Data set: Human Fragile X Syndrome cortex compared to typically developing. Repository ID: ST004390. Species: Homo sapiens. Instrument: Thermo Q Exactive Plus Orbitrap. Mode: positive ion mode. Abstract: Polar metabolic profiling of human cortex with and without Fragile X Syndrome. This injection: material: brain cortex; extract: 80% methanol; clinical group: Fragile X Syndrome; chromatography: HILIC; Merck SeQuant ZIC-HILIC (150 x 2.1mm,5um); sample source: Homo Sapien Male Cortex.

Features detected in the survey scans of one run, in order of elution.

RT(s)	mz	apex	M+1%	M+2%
144	119.090	4.3e5	-	-
144	169.097	2.1e5	-	-
144	152.081	1.6e5	-	-
144	152.058	1.1e5	-	-
144	280.162	1.1e5	-	-
144	145.032	7.0e4	-	-
144	193.108	6.9e4	-	-
144	208.064	6.6e4	-	-
144	139.039	5.9e4	-	-
146	287.100	2.6e5	-	-
146	118.082	5.7e4	-	-
146	251.200	5.1e4	-	-
146	242.175	4.7e4	-	-
147	98.060	1.7e5	-	-
147	303.074	1.1e5	-	-
147	237.196	1.1e5	-	-
147	141.102	8.7e4	-	-
147	82.066	7.5e4	-	-
147	120.089	6.4e4	-	-
147	286.237	6.0e4	-	-
147	151.087	5.9e4	-	-
147	428.373	5.3e4	-	-
147	194.154	4.8e4	-	-
148	133.032	1.7e5	-	-
148	156.065	1.3e5	-	-
148	109.053	1.2e5	-	-
148	326.378	1.1e5	-	-
148	227.085	6.1e4	-	-
150	136.022	5.4e5	-	-
150	188.067	3.5e5	-	-
150	253.128	1.3e5	-	-
150	188.128	1.1e5	-	-
150	92.050	1.0e5	-	-
150	288.103	5.4e4	-	-
150	165.091	4.2e4	-	-
151	152.076	4.5e5	-	-
151	134.060	3.0e5	-	-
151	152.050	1.2e5	-	-
151	107.071	8.1e4	-	-
151	194.065	7.7e4	-	-
151	152.131	7.4e4	-	-
151	147.076	6.6e4	-	-
151	168.123	5.6e4	-	-
151	199.170	4.6e4	-	-
153	130.050	5.0e5	-	-
153	168.069	4.2e5	-	-
153	156.042	3.9e5	-	-
153	115.087	2.7e5	-	-
153	137.046	8.7e4	-	-
153	146.081	8.5e4	-	-
153	173.074	6.1e4	-	-
153	223.096	5.3e4	-	-
153	136.112	4.7e4	-	-
153	175.131	4.3e4	-	-
153	136.087	4.1e4	-	-
154	144.102	1.6e5	-	-
154	145.069	8.8e4	-	-
154	187.144	5.7e4	-	-
154	314.269	4.7e4	-	-
156	174.058	3.8e5	-	-
156	170.118	2.0e5	-	-
156	131.118	1.1e5	-	-
156	368.425	8.9e4	-	-
156	214.051	7.1e4	-	-
156	122.097	6.7e4	-	-
156	174.055	5.7e4	-	-
156	120.066	4.3e4	-	-
156	156.050	4.0e4	-	-
157	203.139	5.8e5	-	-
157	124.076	2.7e5	-	-
157	278.038	2.1e5	-	-
157	131.064	1.9e5	-	-
157	200.143	1.7e5	-	-
157	198.128	1.5e5	-	-
157	270.315	1.4e5	-	-
157	296.121	1.3e5	-	-
157	290.074	1.3e5	-	-
157	444.404	1.3e5	-	-
157	105.111	1.0e5	-	-
157	191.085	9.2e4	-	-
157	400.244	8.8e4	-	-
157	167.074	8.6e4	-	-
157	236.028	8.5e4	-	-
157	576.570	8.2e4	-	-
157	128.144	8.1e4	-	-
157	341.397	7.5e4	-	-
157	137.071	6.2e4	-	-
157	146.060	5.9e4	-	-
157	163.075	5.8e4	-	-
157	188.074	5.5e4	-	-
157	166.050	5.1e4	-	-
157	225.196	5.0e4	-	-
157	220.133	4.8e4	-	-
157	165.102	4.7e4	-	-
159	151.097	4.7e5	-	-
159	206.139	4.6e5	15	-
159	114.128	2.2e5	-	-
159	104.053	1.9e5	-	-
159	530.529	1.9e5	42	-
159	299.350	1.4e5	-	-
159	142.123	1.4e5	-	-
159	159.157	8.5e4	-	-
159	109.076	7.7e4	-	-
159	212.164	4.9e4	-	-
159	188.103	4.8e4	-	-
160	146.063	2.4e5	-	-
160	211.108	2.1e5	-	-
162	354.409	1.3e5	-	-
162	280.036	1.2e5	-	-
162	121.966	9.5e4	-	-
162	292.072	6.2e4	-	-
162	548.539	6.0e4	-	-
162	154.123	5.8e4	-	-
163	183.186	2.5e5	-	-
163	243.186	2.3e5	-	-
163	73.077	2.2e5	-	-
163	298.097	1.2e5	-	-
163	286.144	1.1e5	-	-
163	423.130	1.0e5	-	-
163	153.139	9.8e4	-	-
163	245.095	6.5e4	-	-
163	140.082	4.6e4	-	-
163	202.123	4.5e4	-	-
163	208.133	4.0e4	-	-
164	103.956	6.6e5	-	-
164	224.914	4.1e5	-	-
164	226.913	3.4e5	-	-
164	132.044	1.8e5	-	-
164	123.092	1.2e5	-	-
164	663.453	6.2e4	-	-
166	118.069	1.1e5	-	-
166	218.211	8.0e4	-	-
166	202.107	7.1e4	-	-
166	234.185	6.1e4	-	-
166	393.297	5.6e4	-	-
167	277.118	7.3e4	-	-
167	358.206	7.2e4	-	-
167	194.104	5.8e4	-	-
167	228.123	4.8e4	-	-
167	251.048	4.4e4	-	-
169	131.082	7.7e4	-	-
170	435.167	1.9e5	-	-
170	111.056	1.8e5	-	-
170	211.119	1.5e5	-	-
170	181.060	7.2e4	-	-
170	366.212	5.9e4	-	-
170	223.015	4.6e4	-	-
172	119.086	4.3e5	-	-
172	123.041	3.6e5	-	-
172	184.108	1.3e5	-	-
172	296.043	9.6e4	-	-
172	245.070	9.3e4	-	-
172	494.104	6.0e4	-	-
172	251.200	4.5e4	-	-
173	86.060	6.1e5	-	-
173	214.118	3.9e5	15	-
173	293.161	1.3e5	-	-
173	165.066	1.2e5	-	-
173	278.015	1.1e5	-	-
173	116.053	1.1e5	-	-
173	115.050	1.0e5	-	-
173	214.064	9.9e4	-	-
173	221.017	9.8e4	-	-
173	162.112	8.7e4	-	-
173	114.055	6.4e4	-	-
173	298.274	6.1e4	-	-
175	123.048	4.4e5	-	-
175	123.011	2.1e5	-	-
175	330.202	5.5e4	-	-
176	103.956	6.2e5	-	-
176	79.022	3.0e5	-	-
176	74.072	2.8e5	-	-
176	201.123	2.4e5	-	-
176	227.175	1.7e5	-	-
176	280.096	1.4e5	-	-
176	101.108	1.0e5	-	-
176	155.081	8.6e4	-	-
176	198.124	7.8e4	-	-
176	141.066	7.1e4	-	-
176	416.212	6.6e4	-	-
176	402.357	6.4e4	-	-
176	172.146	6.4e4	-	-
176	298.041	6.2e4	-	-
176	303.145	5.5e4	-	-
176	288.103	5.0e4	-	-
176	219.174	4.3e4	-	-
177	416.373	3.5e5	-	-
177	558.560	3.4e5	-	-
177	198.058	3.3e5	-	-
177	168.069	3.1e5	-	-
177	185.071	1.3e5	-	-
177	531.532	1.2e5	-	-
177	316.284	1.0e5	-	-
177	247.107	9.5e4	-	-
177	310.140	5.9e4	-	-
177	116.062	5.7e4	-	-
180	119.061	3.9e5	-	-
180	123.099	2.3e5	-	-
182	79.042	2.2e5	-	-
182	235.119	1.9e5	-	-
182	78.034	1.7e5	-	-
182	312.116	1.3e5	-	-
182	162.055	1.1e5	-	-
182	132.089	8.7e4	-	-
182	371.327	8.1e4	-	-
183	96.045	4.8e5	-	-
183	177.066	3.0e5	-	-
183	105.045	1.8e5	-	-
183	175.048	1.6e5	-	-
183	191.164	9.0e4	-	-
183	194.065	4.9e4	-	-
183	234.185	3.8e4	-	-
185	119.086	4.4e5	-	-
185	108.045	3.0e5	-	-
185	133.101	9.8e4	-	-
185	76.076	9.0e4	-	-
185	150.078	8.4e4	-	-
185	341.397	7.7e4	-	-
185	90.038	6.6e4	-	-
186	123.063	4.8e5	-	-
186	314.180	1.3e5	-	-
186	97.040	1.1e5	-	-
186	186.222	7.4e4	-	-
186	99.056	7.0e4	-	-
186	222.112	5.6e4	-	-
188	243.185	2.3e5	-	-
188	263.139	1.4e5	-	-
188	204.080	1.0e5	-	-
188	120.102	8.6e4	-	-
189	167.093	6.0e5	-	-
189	154.063	1.9e5	-	-
189	123.080	1.1e5	-	-
189	171.100	1.1e5	-	-
189	251.090	9.1e4	-	-
189	115.095	8.9e4	-	-
189	204.142	7.9e4	-	-
189	225.121	3.8e4	-	-
190	110.072	1.4e5	-	-
190	237.196	7.6e4	-	-
190	140.082	7.6e4	-	-
190	210.112	7.4e4	-	-
190	92.050	6.9e4	-	-
190	199.169	5.9e4	-	-
192	218.096	5.8e5	-	-
192	172.112	4.2e5	-	-
192	130.086	2.8e5	-	-
192	153.059	2.3e5	-	-
192	158.093	1.1e5	-	-
192	112.076	9.0e4	-	-
192	191.085	8.4e4	-	-
192	133.076	8.0e4	-	-
192	198.055	6.2e4	-	-
192	153.056	6.0e4	-	-
192	187.144	4.6e4	-	-
193	103.956	6.4e5	-	-
193	172.097	2.8e5	-	-
193	192.138	1.3e5	-	-
193	183.095	8.2e4	-	-
193	170.093	6.7e4	-	-
193	300.192	6.7e4	-	-
193	126.055	6.1e4	-	-
193	182.081	5.9e4	-	-
193	251.070	5.1e4	-	-
193	257.149	4.7e4	-	-
193	148.040	4.0e4	-	-
193	168.138	4.0e4	-	-
195	340.393	2.5e5	-	-
195	312.362	1.5e5	-	-
195	281.149	1.1e5	-	-
195	214.053	1.0e5	-	-
195	279.101	9.2e4	-	-
195	428.275	8.7e4	-	-
195	162.058	6.5e4	-	-
195	152.107	6.2e4	-	-
195	140.107	6.1e4	-	-
196	205.064	3.2e5	15	-
196	102.038	2.2e5	-	-
196	262.038	1.5e5	-	-
196	185.092	9.3e4	-	-
196	131.016	7.8e4	-	-
196	354.067	5.5e4	-	-
196	461.181	4.6e4	-	-
198	244.154	1.7e5	-	-
198	85.011	1.3e5	-	-
198	286.958	7.9e4	-	-
198	152.054	6.6e4	-	-
198	154.086	6.5e4	-	-
198	183.102	6.2e4	-	-
198	187.083	5.6e4	-	-
198	202.108	4.6e4	-	-
199	245.165	6.5e4	-	-
199	184.097	3.9e4	-	-
201	202.064	5.3e5	-	-
201	223.108	2.7e5	-	-
201	184.054	2.0e5	-	-
201	234.023	8.8e4	-	-
201	163.042	5.1e4	-	-
201	115.055	4.3e4	-	-
201	316.186	4.1e4	-	-
202	168.069	2.7e5	-	-
202	124.112	8.1e4	-	-
202	291.965	5.0e4	-	-
202	88.040	4.4e4	-	-
202	389.345	4.3e4	-	-
202	280.263	3.7e4	-	-
203	558.561	2.1e5	-	-
203	530.529	1.3e5	-	-
203	254.009	1.2e5	-	-
203	114.037	7.2e4	-	-
203	105.111	7.1e4	-	-
203	130.123	4.8e4	-	-
203	210.080	4.0e4	-	-
205	277.085	1.4e5	-	-
205	322.143	1.2e5	-	-
205	249.054	8.6e4	-	-
205	97.065	5.8e4	-	-
205	236.095	4.7e4	-	-
205	220.133	3.8e4	-	-
205	225.196	3.5e4	-	-
206	122.081	3.0e5	-	-
206	233.031	1.5e5	-	-
206	138.055	1.4e5	-	-
206	275.991	1.2e5	-	-
206	157.061	8.5e4	-	-
206	198.185	4.6e4	-	-
206	216.123	4.2e4	-	-
206	149.096	3.6e4	-	-
208	176.038	4.5e5	-	-
208	134.081	3.0e5	-	-
208	226.082	2.1e5	-	-
208	154.123	9.1e4	-	-
208	147.076	7.8e4	-	-
208	338.341	7.6e4	-	-
208	138.128	6.4e4	-	-
208	210.113	6.1e4	-	-
208	173.081	5.8e4	-	-
208	88.113	4.3e4	-	-
208	125.096	3.6e4	-	-
208	275.081	3.4e4	-	-
209	208.100	8.1e4	-	-
209	212.085	6.9e4	-	-
209	95.024	4.3e4	-	-
209	182.009	4.1e4	-	-
211	126.012	2.1e5	-	-
211	186.076	1.5e5	-	-
211	87.056	8.9e4	-	-
211	198.112	5.1e4	-	-
211	217.118	4.6e4	-	-
211	242.175	3.9e4	-	-
211	212.164	3.9e4	-	-
212	297.242	5.4e4	-	-
212	213.044	5.2e4	-	-
212	247.129	4.4e4	-	-
212	140.107	3.4e4	-	-
214	286.103	5.8e5	14	-
214	204.087	1.7e5	-	-
214	195.076	1.3e5	-	-
214	129.079	8.2e4	-	-
214	276.126	5.3e4	-	-
214	206.048	4.9e4	-	-
214	366.212	4.0e4	-	-
215	233.149	4.7e5	13	-
215	103.956	4.3e5	-	-
215	284.197	2.2e5	-	-
215	106.087	1.7e5	-	-
215	190.071	1.2e5	-	-
215	229.118	7.8e4	-	-
215	76.076	5.4e4	-	-
215	339.264	5.0e4	-	-
215	122.072	5.0e4	-	-
215	663.452	4.8e4	-	-
215	222.112	4.4e4	-	-
215	272.185	3.4e4	-	-
216	256.300	1.4e5	-	-
216	294.145	1.1e5	-	-
216	187.096	6.1e4	-	-
216	100.040	4.4e4	-	-
216	230.113	4.3e4	-	-
218	420.332	5.3e4	-	-
218	111.117	4.1e4	-	-
218	137.025	3.5e4	-	-
219	308.085	1.5e5	-	-
219	324.059	1.2e5	-	-
219	140.054	4.4e4	-	-
219	357.213	4.4e4	-	-
221	74.072	2.6e5	-	-
221	253.118	2.0e5	-	-
221	284.961	9.4e4	-	-
221	234.159	7.4e4	-	-
221	201.033	7.2e4	-	-
221	303.145	6.2e4	-	-
221	120.045	4.9e4	-	-
221	101.116	4.8e4	-	-
222	143.082	5.7e5	9	-
222	119.086	5.2e5	-	-
222	377.145	2.0e5	22	-
222	246.133	5.4e4	-	-
222	194.048	4.9e4	-	-
222	109.032	4.8e4	-	-
222	206.102	4.0e4	-	-
